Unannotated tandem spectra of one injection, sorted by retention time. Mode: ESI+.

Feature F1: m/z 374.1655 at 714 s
[[85.0093, 406] [96.9946, 363] [99.0730, 500] [108.8449, 155] [126.8545, 1000] [140.8869, 415] [144.9582, 504] [158.9531, 584] [176.9631, 462] [195.9603, 143]]

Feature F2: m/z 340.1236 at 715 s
[[59.9262, 144] [97.0503, 40] [101.9422, 38] [124.9419, 42] [126.0179, 44] [143.9812, 203] [184.0404, 81] [188.0490, 202] [205.9941, 1000] [248.0326, 313]]

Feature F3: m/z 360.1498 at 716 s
[[60.9171, 97] [68.9071, 53] [84.8973, 1000] [90.9820, 258] [96.9558, 299] [108.9645, 70] [126.8811, 638] [144.1667, 52] [144.9037, 560] [162.8948, 175]]

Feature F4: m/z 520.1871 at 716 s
[[84.9043, 491] [96.8941, 307] [127.0903, 667] [133.0388, 386] [144.9326, 737] [160.9176, 556] [241.0345, 153] [287.0050, 308] [305.1210, 1000] [384.3525, 132]]

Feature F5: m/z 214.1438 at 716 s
[[69.8964, 265] [86.9957, 179] [96.9669, 32] [116.0809, 52] [121.9496, 27] [151.1035, 31] [152.1148, 33] [155.9750, 1000] [196.0308, 31] [196.9976, 51]]

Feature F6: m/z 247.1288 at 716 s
[[71.9387, 407] [83.8916, 478] [84.9169, 341] [85.9853, 1000] [87.9012, 409] [140.9679, 401] [156.0393, 319] [158.8820, 486] [176.8692, 425] [200.9906, 431]]

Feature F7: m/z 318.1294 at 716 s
[[69.8901, 1000] [116.0061, 329] [157.0078, 406] [161.9838, 180] [184.9212, 431] [202.9100, 476] [213.0404, 324] [231.0832, 283] [241.0062, 291] [283.0116, 199]]

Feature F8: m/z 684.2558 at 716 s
[[84.9780, 181] [91.0492, 80] [96.8836, 77] [98.8907, 74] [126.9302, 240] [145.0349, 429] [162.8751, 1000] [220.9225, 152] [358.9753, 203] [502.5385, 65]]

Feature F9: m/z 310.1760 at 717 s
[[69.8964, 379] [97.9958, 168] [116.0636, 131] [125.9565, 130] [149.0134, 21] [167.1291, 58] [195.0663, 45] [213.0443, 1000]]

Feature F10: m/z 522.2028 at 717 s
[[84.8970, 417] [97.1235, 123] [127.0101, 148] [144.9821, 818] [162.9365, 1000] [307.3110, 117] [338.7824, 126] [400.9024, 151] [418.8940, 254] [424.0471, 128]]

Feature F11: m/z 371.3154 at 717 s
[[72.9342, 275] [90.8817, 315] [101.0752, 613] [111.0046, 633] [128.9968, 1000] [146.9327, 354] [180.0733, 323] [280.0876, 538] [285.0087, 718] [298.9561, 299]]

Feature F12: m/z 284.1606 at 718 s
[[69.9891, 1000] [98.0948, 25] [116.0339, 187] [141.0091, 703] [169.0042, 146] [213.0278, 760]]

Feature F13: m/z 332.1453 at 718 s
[[87.9970, 161] [167.0209, 159] [180.9984, 390] [185.0327, 1000] [199.2070, 221] [208.8980, 260] [217.0955, 696] [227.1599, 263] [255.0428, 271] [297.0612, 235]]

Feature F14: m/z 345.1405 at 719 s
[[69.9186, 847] [184.9920, 1000] [213.0287, 610] [230.0749, 615] [240.0721, 164] [267.9752, 217] [285.0837, 285] [293.1538, 176] [302.9077, 529] [310.0050, 207]]

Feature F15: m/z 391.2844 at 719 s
[[71.0279, 72] [127.9952, 307] [148.9998, 1000] [172.9175, 101] [199.1357, 198] [226.8695, 50] [256.9969, 53] [262.1009, 73] [284.1646, 50] [302.0755, 90]]

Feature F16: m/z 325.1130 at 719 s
[[84.9377, 1000] [96.8724, 212] [127.0411, 175] [158.8447, 642] [171.0210, 150] [176.9084, 191] [190.8413, 357] [218.0107, 206] [232.9938, 253] [244.7882, 115]]

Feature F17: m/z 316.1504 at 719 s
[[69.9881, 744] [83.9920, 117] [89.9887, 124] [149.0000, 87] [181.0290, 1000] [186.9990, 344] [199.1216, 98] [208.9390, 588] [244.9952, 133] [269.9706, 81]]

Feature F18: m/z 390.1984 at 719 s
[[127.9682, 784] [172.9218, 451] [191.0180, 1000] [199.0393, 416] [257.1459, 467] [262.0677, 260] [282.2249, 171] [285.0625, 358] [328.1053, 496] [355.0369, 463]]

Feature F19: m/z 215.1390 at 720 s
[[69.9124, 335] [71.9544, 771] [116.0876, 1000]]

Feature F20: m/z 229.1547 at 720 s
[[70.0701, 256] [85.9410, 632] [115.8984, 1000] [184.0524, 24]]

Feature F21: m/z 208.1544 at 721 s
[[58.9519, 117] [70.0094, 169] [73.9463, 106] [80.9572, 30] [87.9944, 76] [95.9763, 51] [132.0440, 94] [146.0376, 1000] [150.0162, 50]]

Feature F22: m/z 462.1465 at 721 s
[[73.0148, 65] [90.9193, 122] [140.9246, 39] [148.8988, 192] [225.0172, 121] [324.9246, 84] [340.9826, 385] [358.1353, 22] [358.9641, 1000] [429.0682, 31]]

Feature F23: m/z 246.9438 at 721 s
[[84.8965, 302] [85.9687, 702] [87.9267, 410] [140.9734, 432] [146.0329, 1000] [156.1041, 238] [158.8493, 660] [188.0259, 293] [200.8530, 406] [204.8220, 277]]

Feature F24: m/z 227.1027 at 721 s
[[82.9383, 103] [84.0119, 1000] [90.9708, 90] [106.8799, 155] [115.9151, 835] [121.0517, 226] [134.9264, 152] [149.0066, 163] [153.0068, 106] [181.0618, 291]]

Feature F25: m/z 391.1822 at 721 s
[[128.0334, 272] [148.9097, 1000] [173.0135, 121] [191.1016, 89] [199.0563, 156] [238.9128, 39] [257.0814, 42] [286.0586, 60] [302.0583, 67] [356.0840, 33]]

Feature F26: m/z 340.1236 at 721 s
[[59.8911, 108] [83.9640, 63] [132.0869, 64] [143.9880, 159] [159.9507, 56] [188.0978, 185] [201.9711, 64] [206.0294, 1000] [248.1268, 185] [261.9636, 58]]

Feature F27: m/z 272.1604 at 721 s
[[69.0996, 50] [69.9320, 1000] [97.0121, 44] [127.0190, 970] [128.0185, 49] [149.0802, 40] [154.0812, 34] [154.9309, 173] [215.1602, 290] [255.1018, 38]]

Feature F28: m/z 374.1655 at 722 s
[[80.9727, 176] [84.8827, 750] [97.0068, 565] [98.9516, 843] [109.1050, 212] [127.0263, 1000] [141.0380, 576] [145.0086, 361] [159.0064, 806] [176.9607, 351]]

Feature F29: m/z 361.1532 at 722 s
[[68.9305, 223] [85.9128, 516] [90.9929, 239] [97.0015, 317] [108.9595, 152] [126.8893, 594] [127.9866, 508] [129.1701, 164] [144.8683, 1000] [145.9357, 712]]

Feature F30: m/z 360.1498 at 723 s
[[56.9043, 23] [84.9969, 1000] [90.9471, 113] [96.8956, 214] [98.9701, 34] [108.9311, 103] [126.9696, 495] [144.9184, 575] [162.9981, 55]]

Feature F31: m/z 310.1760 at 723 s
[[69.8896, 475] [97.9753, 155] [116.0556, 143] [125.9548, 116] [147.9009, 28] [167.0913, 25] [195.0767, 49] [213.1838, 1000] [215.0807, 21]]

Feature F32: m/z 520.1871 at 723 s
[[84.9022, 469] [96.8922, 219] [126.9628, 443] [132.9819, 235] [144.8788, 654] [161.0960, 233] [172.8818, 171] [229.1454, 157] [305.0352, 1000] [326.0816, 206]]

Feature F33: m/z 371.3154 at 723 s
[[101.0184, 473] [111.0520, 581] [128.9198, 1000] [147.0518, 707] [180.0866, 348] [221.0976, 650] [239.0893, 783] [268.8527, 245] [280.1258, 746] [284.9802, 843]]

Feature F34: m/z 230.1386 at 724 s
[[70.0354, 58] [71.0061, 33] [81.9146, 210] [86.0483, 101] [87.0564, 86] [116.0708, 152] [116.9969, 137] [127.9634, 1000] [166.0895, 47] [211.9953, 98]]

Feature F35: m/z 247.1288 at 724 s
[[59.9285, 117] [86.0213, 183] [102.0821, 79] [118.0148, 88] [141.0578, 89] [145.9374, 1000] [158.8656, 166] [176.8540, 103] [186.9749, 77] [188.0895, 224]]

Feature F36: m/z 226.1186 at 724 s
[[83.0337, 1000] [116.0921, 125] [128.9984, 243] [149.0965, 159] [149.9539, 132] [152.1264, 109] [170.0914, 91] [180.0446, 234] [194.1628, 386] [208.0043, 105]]

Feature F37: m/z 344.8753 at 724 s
[[69.9116, 1000] [184.9609, 804] [196.0120, 205] [212.9869, 586] [230.0403, 708] [268.0124, 295] [285.1076, 465] [292.9979, 150] [303.1216, 438] [310.0287, 161]]

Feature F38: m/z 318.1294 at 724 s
[[69.8776, 379] [87.9979, 79] [124.9740, 79] [174.9946, 98] [185.1413, 167] [201.1629, 1000] [202.9928, 258] [213.0547, 127] [241.1352, 83] [300.0348, 74]]

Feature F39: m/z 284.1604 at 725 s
[[98.0323, 38] [115.9624, 230] [139.8543, 22] [141.0175, 902] [169.0656, 135] [213.0257, 1000]]

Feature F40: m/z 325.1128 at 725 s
[[84.9407, 1000] [91.0296, 91] [126.9602, 358] [144.8931, 137] [158.8704, 282] [176.8459, 239] [190.8032, 183] [204.8447, 88] [232.9068, 89] [250.9042, 89]]

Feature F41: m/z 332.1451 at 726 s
[[125.0782, 220] [166.9570, 236] [180.9637, 338] [185.0333, 1000] [209.0545, 246] [215.0778, 391] [217.1192, 892] [227.0071, 274] [255.0428, 291] [297.1180, 324]]

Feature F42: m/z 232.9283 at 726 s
[[116.9847, 358] [128.0044, 271] [142.1416, 344] [158.8780, 1000] [168.9906, 438] [172.8576, 316] [176.8744, 571] [187.0005, 988] [191.0535, 270] [215.1375, 528]]

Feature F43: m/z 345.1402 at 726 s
[[69.9958, 1000] [132.9426, 242] [167.0031, 213] [185.0100, 892] [213.0758, 585] [230.0077, 831] [268.1361, 205] [285.0481, 423] [303.0268, 609] [310.1500, 303]]

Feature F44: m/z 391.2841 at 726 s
[[127.9997, 347] [148.9106, 1000] [173.0253, 244] [184.0218, 54] [191.0219, 346] [199.0587, 90] [239.0992, 61] [256.9729, 61] [302.0704, 52] [320.1749, 74]]

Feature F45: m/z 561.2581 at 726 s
[[99.0246, 74] [170.0634, 89] [185.0300, 75] [213.9404, 84] [321.0458, 145] [357.8211, 104] [386.8582, 168] [454.0629, 80] [466.8143, 74] [561.2538, 1000]]

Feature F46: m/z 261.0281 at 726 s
[[69.9130, 876] [84.0367, 229] [86.0508, 190] [86.9995, 563] [88.0537, 722] [112.1248, 467] [129.9888, 1000] [131.9769, 780] [175.0772, 510] [187.0331, 261]]

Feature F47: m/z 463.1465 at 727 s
[[72.9916, 128] [73.9781, 67] [91.0238, 135] [149.0040, 178] [149.9800, 94] [341.0500, 145] [341.9460, 570] [343.8441, 91] [358.8791, 511] [359.9167, 1000]]

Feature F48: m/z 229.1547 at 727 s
[[69.8996, 259] [85.9923, 567] [115.9486, 1000]]

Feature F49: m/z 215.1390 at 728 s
[[69.9424, 311] [71.9815, 618] [115.9524, 1000]]

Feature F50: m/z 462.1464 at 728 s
[[91.0306, 123] [145.0589, 55] [148.9571, 195] [166.9079, 82] [224.9639, 120] [324.9244, 81] [340.9275, 548] [342.9327, 58] [358.2886, 83] [358.9193, 1000]]

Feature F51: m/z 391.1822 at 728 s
[[128.0387, 762] [148.8932, 1000] [173.0034, 385] [183.9761, 146] [191.0493, 673] [201.0088, 77] [239.0829, 100] [257.0343, 155] [302.0520, 122] [320.1001, 120]]

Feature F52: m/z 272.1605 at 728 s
[[69.9337, 910] [80.0635, 52] [109.0043, 49] [127.0569, 1000] [128.1209, 56] [134.9895, 63] [154.9671, 162] [215.0436, 332] [219.0358, 48] [255.0544, 49]]

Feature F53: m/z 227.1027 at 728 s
[[68.9972, 119] [69.9530, 692] [80.9250, 109] [82.9032, 117] [83.9778, 690] [115.9995, 1000] [121.0585, 184] [135.1768, 116] [181.0396, 161] [209.1811, 140]]

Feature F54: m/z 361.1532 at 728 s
[[84.9476, 1000] [85.9099, 359] [90.9617, 199] [127.0571, 252] [128.0385, 238] [144.9129, 627] [146.0522, 496] [227.0311, 443] [270.9619, 442] [288.9785, 288]]

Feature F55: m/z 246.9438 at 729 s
[[59.9629, 93] [84.8676, 87] [85.9657, 89] [102.0128, 95] [118.0358, 98] [145.9679, 1000] [158.8958, 126] [176.8812, 99] [186.9979, 59] [188.0231, 262]]

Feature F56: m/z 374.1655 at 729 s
[[84.9184, 637] [96.9464, 288] [98.9140, 324] [126.8828, 318] [141.0443, 1000] [144.8883, 367] [147.0289, 396] [158.9286, 265] [174.9579, 144] [192.8932, 219]]

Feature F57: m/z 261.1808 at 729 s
[[59.9081, 284] [69.9273, 1000] [84.0015, 288] [86.0220, 419] [87.0147, 716] [87.9299, 713] [112.0468, 556] [130.0461, 993] [132.0923, 601] [175.0458, 314]]

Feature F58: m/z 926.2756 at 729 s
[[108.8444, 178] [126.9041, 158] [170.9178, 150] [206.9876, 1000] [225.0920, 147] [242.1412, 79] [243.0935, 167] [260.9559, 592] [369.0083, 788] [405.0437, 841]]

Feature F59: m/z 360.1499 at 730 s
[[60.9298, 123] [84.8996, 1000] [90.9416, 320] [96.9164, 227] [99.0005, 52] [109.0018, 84] [114.9952, 41] [126.9503, 482] [144.9368, 641] [162.9082, 123]]

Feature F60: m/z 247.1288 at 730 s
[[59.9193, 110] [84.9111, 71] [85.9700, 84] [100.0030, 46] [101.9401, 61] [118.1590, 73] [145.9585, 1000] [158.8066, 82] [176.9019, 121] [188.1262, 233]]

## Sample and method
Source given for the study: grassland soil
Instrument: Orbitrap Fusion
Study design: Water extract of grassland soil from a prairie biological station was analysed by LC-MS as a tutorial dataset.
Preparation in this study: Soil extracted with water; analysed by LC-MS on an Orbitrap Fusion.
This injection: material: soil; extract: water; setting: prairie grassland; method: Orbitrap Fusion
Project: Konza Prairie soil LCMS analysis
